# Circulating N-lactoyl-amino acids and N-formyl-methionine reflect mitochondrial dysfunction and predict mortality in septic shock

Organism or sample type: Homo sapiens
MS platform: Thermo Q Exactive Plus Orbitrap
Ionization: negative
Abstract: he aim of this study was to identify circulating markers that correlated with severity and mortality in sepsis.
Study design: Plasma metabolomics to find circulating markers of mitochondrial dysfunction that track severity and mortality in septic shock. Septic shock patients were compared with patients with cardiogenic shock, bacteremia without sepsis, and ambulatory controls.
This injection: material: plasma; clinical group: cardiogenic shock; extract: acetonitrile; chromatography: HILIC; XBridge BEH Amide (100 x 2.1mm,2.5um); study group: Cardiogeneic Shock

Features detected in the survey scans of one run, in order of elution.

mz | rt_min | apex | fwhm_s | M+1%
197.031 | 2.68 | 3.4e4 | 16 | -
219.037 | 2.70 | 1.9e5 | 8 | -
194.906 | 2.70 | 1.1e5 | 29 | -
197.068 | 2.70 | 6.6e4 | 10 | -
210.044 | 2.72 | 1.4e5 | 14 | -
289.003 | 2.72 | 9.4e4 | 12 | -
570.958 | 2.72 | 6.5e4 | 17 | -
926.029 | 2.72 | 4.0e4 | 11 | -
743.251 | 2.72 | 3.0e4 | 14 | -
74.033 | 2.72 | 2.8e4 | 7 | -
818.590 | 2.72 | 2.6e4 | 17 | -
131.035 | 2.74 | 2.3e5 | 36 | -
86.982 | 2.74 | 2.0e5 | 6 | -
87.037 | 2.74 | 1.4e5 | 8 | -
183.060 | 2.74 | 5.6e4 | 20 | -
89.991 | 2.74 | 5.1e4 | 7 | -
492.992 | 2.74 | 4.7e4 | 30 | -
237.062 | 2.74 | 4.6e4 | 28 | -
323.020 | 2.74 | 3.0e4 | 12 | -
672.061 | 2.74 | 2.9e4 | 6 | -
289.221 | 2.74 | 2.6e4 | 8 | -
87.035 | 2.76 | 1.2e5 | 7 | -
711.108 | 2.76 | 1.1e5 | 11 | 30
136.052 | 2.76 | 9.6e4 | 35 | -
565.016 | 2.76 | 6.9e4 | 23 | -
532.949 | 2.76 | 6.8e4 | 8 | -
165.092 | 2.76 | 6.6e4 | 28 | -
553.949 | 2.76 | 5.8e4 | 26 | -
140.046 | 2.76 | 4.0e4 | 8 | -
167.022 | 2.76 | 3.9e4 | 8 | -
143.108 | 2.78 | 5.1e5 | 14 | -
113.024 | 2.78 | 3.7e5 | 43 | -
118.041 | 2.78 | 1.9e5 | 35 | -
227.087 | 2.78 | 1.8e5 | 16 | -
293.054 | 2.78 | 1.7e5 | 16 | -
117.051 | 2.78 | 9.3e4 | 10 | -
87.018 | 2.78 | 9.3e4 | 8 | -
87.001 | 2.78 | 7.8e4 | 10 | -
90.010 | 2.78 | 6.8e4 | 113 | -
534.946 | 2.78 | 6.0e4 | 10 | -
203.042 | 2.78 | 5.0e4 | 11 | -
320.073 | 2.78 | 4.9e4 | 12 | -
86.568 | 2.78 | 4.3e4 | 25 | -
87.453 | 2.78 | 4.1e4 | 24 | -
338.038 | 2.78 | 3.9e4 | 8 | -
178.062 | 2.78 | 2.6e4 | 27 | -
73.030 | 2.80 | 5.5e5 | 10 | -
87.012 | 2.80 | 4.2e5 | 22 | -
129.019 | 2.80 | 2.8e5 | 5 | -
265.056 | 2.80 | 1.4e5 | 21 | -
517.021 | 2.80 | 1.2e5 | 13 | -
295.052 | 2.80 | 6.2e4 | 14 | -
317.099 | 2.80 | 5.4e4 | 8 | -
570.341 | 2.80 | 5.3e4 | 33 | -
675.060 | 2.80 | 4.9e4 | 14 | -
221.067 | 2.80 | 4.4e4 | 23 | -
117.061 | 2.80 | 4.4e4 | 23 | -
119.068 | 2.80 | 4.1e4 | 24 | -
104.026 | 2.80 | 3.5e4 | 31 | -
89.043 | 2.80 | 3.2e4 | 32 | -
945.008 | 2.80 | 2.9e4 | 14 | -
268.067 | 2.80 | 2.6e4 | 19 | -
149.028 | 2.82 | 3.1e5 | 12 | -
544.049 | 2.82 | 2.3e5 | 18 | 18
117.059 | 2.82 | 8.7e4 | 23 | -
125.036 | 2.82 | 5.4e4 | 18 | -
257.078 | 2.84 | 2.8e5 | 12 | 13
543.033 | 2.84 | 1.4e5 | 16 | -
345.094 | 2.84 | 1.2e5 | 10 | -
578.994 | 2.84 | 7.6e4 | 22 | -
255.082 | 2.84 | 6.5e4 | 8 | -
71.050 | 2.84 | 6.2e4 | 27 | -
927.029 | 2.84 | 3.2e4 | 10 | -
245.231 | 2.84 | 3.1e4 | 14 | -
228.028 | 2.84 | 2.8e4 | 18 | -
258.992 | 2.84 | 2.5e4 | 7 | -
516.018 | 2.86 | 5.7e5 | 14 | -
143.108 | 2.86 | 5.5e5 | 10 | 10
542.042 | 2.86 | 2.3e5 | 16 | -
566.031 | 2.86 | 1.2e5 | 22 | -
114.997 | 2.86 | 1.1e5 | 27 | -
117.052 | 2.86 | 1.1e5 | 22 | -
117.052 | 2.86 | 1.0e5 | 7 | -
140.989 | 2.86 | 7.2e4 | 10 | -
271.077 | 2.86 | 6.3e4 | 24 | -
155.071 | 2.86 | 6.0e4 | 27 | -
349.242 | 2.86 | 5.6e4 | 20 | -
84.029 | 2.86 | 5.0e4 | 26 | -
120.057 | 2.86 | 4.6e4 | 30 | -
538.039 | 2.86 | 3.7e4 | 18 | -
90.015 | 2.86 | 3.6e4 | 25 | -
416.022 | 2.86 | 3.1e4 | 21 | -
305.252 | 2.86 | 2.6e4 | 7 | -
87.006 | 2.88 | 3.5e5 | 17 | -
549.011 | 2.88 | 3.3e5 | 7 | 23
645.050 | 2.88 | 1.4e5 | 10 | -
87.019 | 2.88 | 9.7e4 | 17 | -
274.987 | 2.88 | 8.5e4 | 8 | -
106.041 | 2.88 | 8.5e4 | 92 | -
87.013 | 2.88 | 7.8e4 | 12 | -
518.013 | 2.88 | 7.0e4 | 13 | -
182.997 | 2.88 | 2.7e4 | 16 | -
563.020 | 2.90 | 4.8e5 | 22 | 25
581.056 | 2.90 | 1.8e5 | 8 | 26
294.993 | 2.90 | 1.2e5 | 10 | -
117.060 | 2.90 | 1.1e5 | 24 | -
123.056 | 2.90 | 5.0e4 | 33 | -
215.990 | 2.90 | 3.6e4 | 17 | -
585.002 | 2.90 | 2.8e4 | 10 | -
333.109 | 2.90 | 2.8e4 | 17 | -
136.991 | 2.90 | 2.7e4 | 27 | -
84.009 | 2.92 | 1.7e5 | 52 | -
93.010 | 2.92 | 1.5e5 | 159 | -
605.056 | 2.92 | 1.3e5 | 7 | -
309.101 | 2.92 | 7.6e4 | 8 | -
226.951 | 2.92 | 4.4e4 | 10 | -
951.015 | 2.92 | 3.1e4 | 6 | -
319.053 | 2.92 | 3.1e4 | 15 | -
293.997 | 2.92 | 3.0e4 | 6 | -
203.082 | 2.92 | 2.7e4 | 6 | -
212.981 | 2.94 | 8.8e4 | 21 | -
255.060 | 2.94 | 7.3e4 | 7 | -
512.978 | 2.94 | 6.9e4 | 12 | -
151.032 | 2.94 | 6.6e4 | 10 | -
247.014 | 2.94 | 6.1e4 | 7 | -
345.018 | 2.94 | 4.7e4 | 12 | -
382.993 | 2.94 | 4.0e4 | 15 | -
491.194 | 2.94 | 4.0e4 | 6 | -
135.895 | 2.94 | 3.7e4 | 6 | -
673.019 | 2.94 | 2.8e4 | 16 | -
73.030 | 2.96 | 5.5e5 | 33 | -
200.017 | 2.96 | 4.5e5 | 20 | -
134.895 | 2.96 | 3.2e5 | 6 | -
397.126 | 2.96 | 3.0e5 | 7 | 16
99.009 | 2.96 | 2.1e5 | 41 | -
510.981 | 2.96 | 1.6e5 | 13 | -
136.892 | 2.96 | 1.2e5 | 6 | -
355.091 | 2.96 | 1.0e5 | 10 | -
227.054 | 2.96 | 7.4e4 | 17 | -
156.998 | 2.96 | 3.0e4 | 28 | -
234.976 | 2.96 | 3.0e4 | 28 | -
358.997 | 2.96 | 2.9e4 | 6 | -
103.004 | 2.98 | 5.2e5 | 20 | 5
169.012 | 2.98 | 4.7e5 | 25 | 7
262.039 | 2.98 | 1.7e5 | 10 | -
203.027 | 2.98 | 6.3e4 | 14 | -
307.005 | 2.98 | 5.8e4 | 14 | -
239.042 | 2.98 | 5.4e4 | 10 | -
721.105 | 2.98 | 5.4e4 | 10 | -
426.959 | 2.98 | 4.1e4 | 15 | -
365.005 | 2.98 | 4.0e4 | 7 | -
538.000 | 2.98 | 4.0e4 | 15 | -
154.000 | 2.98 | 3.9e4 | 6 | -
99.045 | 2.98 | 3.2e4 | 33 | -
264.034 | 2.98 | 3.0e4 | 6 | -
217.089 | 2.98 | 2.7e4 | 5 | -
92.975 | 2.98 | 2.6e4 | 13 | -
91.030 | 3.00 | 2.8e5 | 104 | -
133.051 | 3.00 | 2.0e5 | 23 | -
152.023 | 3.00 | 1.9e5 | 10 | -
333.084 | 3.00 | 1.8e5 | 8 | -
218.989 | 3.00 | 1.8e5 | 12 | -
187.003 | 3.00 | 1.4e5 | 10 | -
284.089 | 3.00 | 1.3e5 | 11 | -
267.075 | 3.00 | 1.3e5 | 9 | -
172.022 | 3.00 | 1.1e5 | 23 | -
147.066 | 3.00 | 9.0e4 | 29 | -
496.987 | 3.00 | 8.1e4 | 10 | -
125.024 | 3.00 | 7.8e4 | 26 | -
330.084 | 3.00 | 7.4e4 | 9 | -
151.996 | 3.00 | 6.7e4 | 23 | -
261.024 | 3.00 | 6.4e4 | 10 | -
463.197 | 3.00 | 6.0e4 | 11 | -
130.011 | 3.00 | 5.1e4 | 14 | -
236.004 | 3.00 | 5.1e4 | 9 | -
310.015 | 3.00 | 4.4e4 | 12 | -
91.040 | 3.00 | 4.2e4 | 8 | -
199.059 | 3.00 | 3.7e4 | 21 | -
154.996 | 3.00 | 3.3e4 | 10 | -
236.043 | 3.00 | 3.3e4 | 8 | -
114.935 | 3.00 | 3.0e4 | 19 | -
152.046 | 3.00 | 3.0e4 | 15 | -
532.964 | 3.00 | 2.9e4 | 7 | -
330.071 | 3.00 | 2.8e4 | 6 | -
134.036 | 3.00 | 2.7e4 | 20 | -
97.030 | 3.00 | 2.6e4 | 22 | -
303.059 | 3.02 | 6.7e5 | 8 | 12
214.022 | 3.02 | 2.8e5 | 11 | -
343.053 | 3.02 | 1.2e5 | 10 | -
173.008 | 3.02 | 1.1e5 | 10 | -
303.052 | 3.02 | 9.0e4 | 9 | -
221.999 | 3.02 | 8.1e4 | 11 | -
208.985 | 3.02 | 7.0e4 | 13 | -
329.057 | 3.02 | 5.8e4 | 10 | -
327.096 | 3.02 | 4.8e4 | 11 | -
189.000 | 3.02 | 4.5e4 | 10 | -
149.082 | 3.02 | 3.6e4 | 10 | -
170.991 | 3.02 | 3.4e4 | 10 | -
291.049 | 3.02 | 3.1e4 | 8 | -
349.078 | 3.02 | 2.8e4 | 6 | -
328.985 | 3.02 | 2.6e4 | 9 | -
341.110 | 3.04 | 3.7e4 | 10 | -
234.963 | 3.04 | 3.5e4 | 10 | -
171.986 | 3.04 | 3.4e4 | 11 | -
359.098 | 3.04 | 2.6e4 | 5 | -
177.040 | 3.06 | 3.3e5 | 12 | -
127.001 | 3.06 | 2.9e5 | 15 | -
86.970 | 3.06 | 1.2e5 | 12 | -
270.943 | 3.06 | 4.3e4 | 8 | -
263.054 | 3.06 | 4.1e4 | 9 | -
214.955 | 3.06 | 3.7e4 | 8 | -
206.968 | 3.06 | 3.5e4 | 8 | -
101.981 | 3.06 | 3.5e4 | 6 | -
102.010 | 3.06 | 3.5e4 | 47 | -
300.992 | 3.06 | 3.4e4 | 9 | -
222.937 | 3.06 | 3.3e4 | 8 | -
204.978 | 3.06 | 3.2e4 | 11 | -
274.976 | 3.06 | 2.9e4 | 6 | -
93.035 | 3.06 | 2.6e4 | 22 | -
94.981 | 3.08 | 7.2e5 | 26 | -
124.002 | 3.08 | 2.5e5 | 29 | -
172.958 | 3.08 | 2.3e5 | 11 | -
190.994 | 3.08 | 1.8e5 | 10 | -
99.007 | 3.08 | 1.4e5 | 10 | -
159.103 | 3.08 | 1.3e5 | 24 | -
204.971 | 3.08 | 8.9e4 | 8 | -
146.966 | 3.08 | 8.1e4 | 6 | -
181.009 | 3.08 | 7.6e4 | 8 | -
148.983 | 3.08 | 7.5e4 | 11 | -
135.012 | 3.08 | 5.8e4 | 7 | -
213.002 | 3.08 | 5.5e4 | 8 | -
196.994 | 3.08 | 5.3e4 | 10 | -
246.981 | 3.08 | 5.2e4 | 9 | -
203.032 | 3.08 | 5.2e4 | 9 | -
100.986 | 3.08 | 4.6e4 | 10 | -
279.010 | 3.08 | 4.4e4 | 16 | -
305.074 | 3.08 | 3.9e4 | 9 | -
188.939 | 3.08 | 3.8e4 | 8 | -
164.978 | 3.08 | 3.5e4 | 9 | -
95.980 | 3.08 | 3.5e4 | 12 | -
266.028 | 3.08 | 3.4e4 | 8 | -
182.988 | 3.08 | 3.4e4 | 11 | -
154.947 | 3.08 | 3.2e4 | 9 | -
110.000 | 3.08 | 2.8e4 | 11 | -
134.973 | 3.08 | 2.7e4 | 6 | -
176.984 | 3.10 | 6.1e4 | 9 | -
191.108 | 3.10 | 4.3e4 | 35 | -
223.020 | 3.10 | 3.7e4 | 8 | -
245.129 | 3.10 | 3.6e4 | 7 | -
371.095 | 3.12 | 4.6e5 | 6 | -
192.990 | 3.12 | 4.2e5 | 5 | -
144.967 | 3.12 | 1.8e5 | 13 | -
194.987 | 3.12 | 1.2e5 | 5 | -
184.985 | 3.12 | 8.0e4 | 10 | -
74.962 | 3.12 | 7.1e4 | 9 | -
147.977 | 3.12 | 3.9e4 | 11 | -
233.155 | 3.12 | 3.8e4 | 34 | -
306.058 | 3.14 | 3.6e5 | 7 | -
119.947 | 3.14 | 2.2e5 | 6 | -
239.009 | 3.14 | 1.3e5 | 5 | -
435.089 | 3.14 | 1.2e5 | 5 | -
121.944 | 3.14 | 7.4e4 | 5 | -
241.006 | 3.14 | 4.7e4 | 6 | -
263.628 | 3.14 | 2.9e4 | 7 | -
425.120 | 3.16 | 1.3e5 | 7 | -
142.066 | 3.16 | 1.1e5 | 12 | -
306.893 | 3.16 | 4.1e4 | 5 | -
213.017 | 3.18 | 8.3e5 | 11 | -
290.919 | 3.18 | 5.6e5 | 7 | -
250.949 | 3.18 | 5.6e5 | 7 | -
117.019 | 3.18 | 5.2e5 | 4 | -
226.996 | 3.18 | 3.9e5 | 13 | -
252.946 | 3.18 | 3.4e5 | 7 | -
186.056 | 3.18 | 2.9e5 | 12 | 13
269.151 | 3.18 | 2.9e5 | 6 | -
215.014 | 3.18 | 2.4e5 | 16 | -
201.027 | 3.18 | 1.8e5 | 8 | -
115.015 | 3.18 | 1.4e5 | 7 | -
303.083 | 3.18 | 1.3e5 | 12 | -
304.896 | 3.18 | 1.3e5 | 6 | -
339.050 | 3.18 | 1.2e5 | 6 | -
337.040 | 3.18 | 1.2e5 | 6 | -
202.072 | 3.18 | 1.1e5 | 11 | -
168.857 | 3.18 | 1.1e5 | 11 | -
302.899 | 3.18 | 1.0e5 | 7 | -
281.070 | 3.18 | 9.5e4 | 8 | -
281.106 | 3.18 | 9.3e4 | 6 | -
220.065 | 3.18 | 9.0e4 | 5 | -
194.046 | 3.18 | 8.9e4 | 14 | -
128.023 | 3.18 | 7.9e4 | 28 | -
228.966 | 3.18 | 7.8e4 | 5 | -
292.916 | 3.18 | 7.4e4 | 6 | -
266.923 | 3.18 | 7.1e4 | 6 | -
342.025 | 3.18 | 6.4e4 | 6 | -
264.018 | 3.18 | 6.2e4 | 12 | -
443.075 | 3.18 | 6.0e4 | 5 | -
268.920 | 3.18 | 5.0e4 | 6 | -
187.072 | 3.18 | 4.3e4 | 8 | -
108.902 | 3.20 | 5.4e5 | 15 | -
154.881 | 3.20 | 4.5e5 | 11 | -
280.036 | 3.20 | 3.5e5 | 7 | -
284.775 | 3.20 | 3.2e5 | 11 | -
135.895 | 3.20 | 3.2e5 | 14 | -
99.020 | 3.20 | 2.7e5 | 28 | -
92.026 | 3.20 | 2.5e5 | 13 | -
507.223 | 3.20 | 2.1e5 | 7 | 26
149.045 | 3.20 | 2.1e5 | 11 | -
246.044 | 3.20 | 1.9e5 | 12 | -
371.105 | 3.20 | 1.9e5 | 13 | -
136.028 | 3.20 | 1.9e5 | 7 | -
110.025 | 3.20 | 1.9e5 | 8 | -
282.778 | 3.20 | 1.8e5 | 11 | -
226.816 | 3.20 | 1.6e5 | 8 | -
293.997 | 3.20 | 1.6e5 | 9 | -
132.900 | 3.20 | 1.5e5 | 14 | -
236.057 | 3.20 | 1.4e5 | 9 | -
147.030 | 3.20 | 1.4e5 | 12 | -
182.032 | 3.20 | 1.4e5 | 15 | -
581.240 | 3.20 | 1.4e5 | 8 | 47
166.860 | 3.20 | 1.4e5 | 11 | -
398.104 | 3.20 | 1.4e5 | 12 | -
313.120 | 3.20 | 1.2e5 | 12 | -
224.819 | 3.20 | 1.2e5 | 8 | -
158.021 | 3.20 | 1.2e5 | 9 | -
309.102 | 3.20 | 1.1e5 | 11 | -
255.822 | 3.20 | 1.0e5 | 9 | -
167.837 | 3.20 | 9.9e4 | 13 | -
282.033 | 3.20 | 9.6e4 | 8 | -
169.834 | 3.20 | 9.5e4 | 14 | -
288.770 | 3.20 | 9.2e4 | 11 | -
277.096 | 3.20 | 9.1e4 | 11 | -
342.078 | 3.20 | 9.1e4 | 12 | -
465.249 | 3.20 | 9.1e4 | 8 | -
476.182 | 3.20 | 8.5e4 | 8 | -
231.028 | 3.20 | 8.4e4 | 13 | -
313.057 | 3.20 | 8.3e4 | 11 | -
262.620 | 3.20 | 8.2e4 | 17 | -
228.813 | 3.20 | 7.3e4 | 11 | -
200.056 | 3.20 | 7.1e4 | 9 | -
458.651 | 3.20 | 6.4e4 | 9 | -
327.067 | 3.20 | 6.4e4 | 12 | -
484.284 | 3.20 | 5.6e4 | 6 | -
257.043 | 3.20 | 5.4e4 | 11 | -
158.871 | 3.20 | 5.1e4 | 8 | -
294.179 | 3.20 | 5.1e4 | 14 | -
504.630 | 3.20 | 4.6e4 | 7 | -
142.014 | 3.20 | 4.0e4 | 19 | -
125.900 | 3.20 | 3.9e4 | 5 | -
82.030 | 3.20 | 3.6e4 | 14 | -
488.999 | 3.22 | 8.6e5 | 8 | 19
268.801 | 3.22 | 8.0e5 | 11 | -
294.993 | 3.22 | 7.3e5 | 9 | -
117.019 | 3.22 | 6.8e5 | 9 | -
270.798 | 3.22 | 5.2e5 | 11 | -
210.842 | 3.22 | 5.1e5 | 11 | -
98.967 | 3.22 | 5.0e5 | 9 | -
85.030 | 3.22 | 4.3e5 | 18 | -
208.845 | 3.22 | 4.0e5 | 11 | -
188.093 | 3.22 | 2.9e5 | 15 | -
212.839 | 3.22 | 2.9e5 | 9 | -
326.759 | 3.22 | 2.8e5 | 11 | -
112.047 | 3.22 | 2.5e5 | 6 | -
144.045 | 3.22 | 2.2e5 | 9 | -
71.014 | 3.22 | 2.1e5 | 19 | -
328.756 | 3.22 | 2.1e5 | 11 | -
355.103 | 3.22 | 2.0e5 | 8 | -
245.139 | 3.22 | 1.6e5 | 12 | -
342.734 | 3.22 | 1.4e5 | 9 | -
281.020 | 3.22 | 1.2e5 | 7 | -
197.068 | 3.22 | 1.1e5 | 13 | -
181.042 | 3.22 | 1.1e5 | 11 | -
300.067 | 3.22 | 1.0e5 | 14 | -
173.057 | 3.22 | 9.9e4 | 12 | -
330.754 | 3.22 | 9.7e4 | 9 | -
175.025 | 3.22 | 9.0e4 | 13 | -
262.060 | 3.22 | 8.5e4 | 11 | -
444.674 | 3.22 | 8.4e4 | 11 | -
123.902 | 3.22 | 8.2e4 | 17 | -
135.971 | 3.22 | 8.1e4 | 20 | -
200.986 | 3.22 | 8.1e4 | 15 | -
186.041 | 3.22 | 7.4e4 | 13 | -
300.749 | 3.22 | 7.3e4 | 9 | -
161.842 | 3.22 | 6.7e4 | 19 | -
446.671 | 3.22 | 6.4e4 | 9 | -
171.831 | 3.22 | 6.3e4 | 14 | -
156.878 | 3.22 | 5.9e4 | 9 | -
83.014 | 3.22 | 4.7e4 | 13 | -
314.083 | 3.22 | 4.7e4 | 11 | -
346.118 | 3.22 | 4.6e4 | 11 | -
492.992 | 3.22 | 4.6e4 | 6 | -
258.992 | 3.22 | 4.5e4 | 11 | -
195.051 | 3.22 | 4.3e4 | 12 | -
112.040 | 3.22 | 4.2e4 | 33 | -
224.060 | 3.22 | 4.2e4 | 12 | -
78.919 | 3.22 | 3.5e4 | 11 | -
136.892 | 3.24 | 8.4e5 | 15 | -
221.030 | 3.24 | 5.6e5 | 11 | 11
266.804 | 3.24 | 4.6e5 | 11 | -
220.971 | 3.24 | 4.1e5 | 14 | -
217.027 | 3.24 | 3.7e5 | 11 | 14
